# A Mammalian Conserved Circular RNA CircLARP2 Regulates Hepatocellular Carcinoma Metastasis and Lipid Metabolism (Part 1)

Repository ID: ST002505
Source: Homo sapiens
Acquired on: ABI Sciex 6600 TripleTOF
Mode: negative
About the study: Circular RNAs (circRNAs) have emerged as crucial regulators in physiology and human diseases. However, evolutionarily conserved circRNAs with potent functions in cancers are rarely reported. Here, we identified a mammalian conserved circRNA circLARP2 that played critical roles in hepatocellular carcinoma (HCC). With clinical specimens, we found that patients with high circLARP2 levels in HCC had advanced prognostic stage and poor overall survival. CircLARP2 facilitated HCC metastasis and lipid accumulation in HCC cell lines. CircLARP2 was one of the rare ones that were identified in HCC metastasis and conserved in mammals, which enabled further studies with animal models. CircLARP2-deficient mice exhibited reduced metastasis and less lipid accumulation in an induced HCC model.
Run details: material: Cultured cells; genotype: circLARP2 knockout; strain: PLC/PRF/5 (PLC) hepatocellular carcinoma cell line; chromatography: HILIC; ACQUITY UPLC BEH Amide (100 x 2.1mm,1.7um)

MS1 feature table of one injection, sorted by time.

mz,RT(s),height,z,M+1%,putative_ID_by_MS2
788.5262,573,3.9e7,1,49,
786.5319,576,8.6e6,1,42,PS 36:2; C42H78NO10P [M-H]-
878.5947,576,5.7e6,1,54,PC 40:6; C48H84NO8P [M+HCOO]-
810.5315,576,3.1e6,1,52,
662.4792,576,1.6e6,1,37,PE 30:0; C35H70NO8P [M-H]-
834.5686,577,4.8e7,1,56,
764.5482,577,1.5e7,1,49,PC 31:0; C39H78NO8P [M+HCOO]-
746.5158,577,6.5e6,-,-,
580.4965,577,4.3e6,1,46,C35H66NO5-
774.5456,577,3.6e6,1,50,C45H77NO7P-
1592.1326,577,1.7e6,1,91,
704.5260,577,1.5e6,1,50,C38H75NO8P-
836.5439,578,5.2e6,1,60,C46H80NO10P [M-H]-
773.5369,579,1.4e6,-,-,
749.5840,580,5.1e7,1,46,SM 34:0;O2; C39H81N2O6P [M+HCOO]-
689.5625,580,9.4e6,1,43,
873.5529,580,6.3e6,1,52,PI 37:3; C46H83O13P [M-H]-
1507.1498,580,1.8e6,1,111,
744.5666,581,3.2e7,1,46,C41H78NO10-
698.5601,581,9.2e6,1,42,
860.5841,582,1.9e7,1,47,
908.6352,582,2.1e6,1,47,C47H90NO15-
1586.1418,582,1.6e6,1,89,
864.5780,584,1.3e6,1,55,
828.5790,585,8.0e7,1,50,
688.4947,585,4.5e7,1,41,
768.5576,585,5.7e6,1,46,C43H80NO8P [M-H]-
814.5649,585,2.0e6,1,48,PC 35:3; C43H80NO8P [M+HCOO]-
708.4999,585,1.4e6,1,46,C40H72NO7P [M-H]-
896.5659,585,1.3e6,1,39,
861.5519,585,1.5e7,1,54,PI 36:2; C45H83O13P [M-H]-
738.5107,586,6.5e7,1,48,
734.5372,588,3.0e7,1,44,C39H77NO9P-
674.5155,588,3.4e6,1,41,C37H73NO7P-
836.5839,589,4.1e7,1,54,
761.5851,589,8.1e6,1,44,
840.5788,589,1.9e6,1,46,PC 37:4; C45H82NO8P [M+HCOO]-
701.5631,589,1.4e6,1,43,
714.5106,590,5.3e7,1,45,
887.5686,590,1.8e7,1,55,PI 38:3; C47H85O13P [M-H]-
911.5685,590,2.9e6,1,47,PI 40:5; C49H85O13P [M-H]-
704.5259,590,2.2e6,1,41,C38H75NO8P-
862.5995,592,2.2e7,1,52,C48H84NO7P [M+HCOO]-
878.5949,592,4.7e6,1,54,PC 40:6; C48H84NO8P [M+HCOO]-
1175.7809,592,2.9e6,1,90,C73H107O12-
764.5248,593,7.4e7,1,48,
853.5826,593,2.9e6,-,-,
904.6114,594,2.1e6,1,53,PC 42:7; C50H86NO8P [M+HCOO]-
760.5526,596,3.5e7,1,47,
810.5683,596,3.2e7,1,50,C44H80NO7P [M+HCOO]-
700.5314,596,4.0e6,1,45,C39H75NO7P-
750.5481,596,2.3e6,1,54,
736.5528,597,2.1e7,1,45,C39H79NO9P-
730.5422,597,1.0e7,1,42,
899.5680,597,1.6e6,1,54,PI 39:4; C48H85O13P [M-H]-
790.5635,598,1.1e8,1,47,
676.5309,598,2.2e6,1,48,C37H75NO7P-
1462.0681,598,1.4e6,1,85,
1536.1269,598,1.4e6,1,90,
848.5829,598,1.3e6,1,59,
1492.0792,599,5.2e6,1,102,
746.5159,600,3.1e8,1,50,
1494.0314,600,6.2e6,1,102,
814.5034,600,2.6e6,1,45,
854.5947,603,1.0e7,1,52,PC 38:4; C46H84NO8P [M+HCOO]-
1520.0556,603,2.1e6,1,100,
1518.0964,603,2.1e6,1,95,
840.5757,603,1.2e6,1,48,
772.5313,604,8.6e7,1,51,C45H75NO7P-
568.4967,604,4.4e6,1,40,C34H66NO5-
776.5272,604,2.7e6,1,57,
816.5789,605,5.9e7,1,49,PC 35:2; C43H82NO8P [M+HCOO]-
812.5469,605,3.7e6,1,51,
696.4997,605,2.1e6,1,45,
740.5266,606,2.6e7,1,46,
756.5574,606,4.4e6,1,48,C42H80NO8P [M-H]-
1490.1011,607,1.3e6,1,87,
762.5681,608,7.9e7,1,46,
702.5466,608,7.8e6,1,45,C39H77NO7P-
746.5807,608,1.7e6,1,52,
812.5841,610,3.8e7,1,49,C44H82NO7P [M+HCOO]-
752.5630,610,3.0e6,1,50,
901.5850,610,1.7e6,1,57,PI 39:3; C48H87O13P [M-H]-
764.5262,611,2.3e7,1,48,PE 38:5; C43H76NO8P [M-H]-
786.5682,611,1.4e7,1,49,C42H80NO7P [M+HCOO]-
752.5264,611,1.8e6,1,57,C42H76NO8P [M-H]-
726.5473,611,1.3e6,1,51,C41H77NO7P-
848.5837,612,2.2e6,1,58,
838.5995,613,3.0e7,1,51,C46H84NO7P [M+HCOO]-
913.5848,613,3.9e6,1,56,PI 40:4; C49H87O13P [M-H]-
646.4838,613,1.6e6,1,40,C35H69NO7P-
1096.7041,613,1.3e6,1,63,
887.5686,615,8.9e7,1,52,
955.5567,615,1.6e6,1,63,C48H85NaO15P-
864.6151,616,5.6e6,1,52,C48H86NO7P [M+HCOO]-
878.5948,618,1.9e7,1,60,C49H85NO10P-
828.5790,619,2.0e7,1,49,
904.6109,619,4.3e6,1,55,
768.5551,619,1.5e6,1,53,C43H79NO8P-
702.5106,620,1.1e7,1,42,
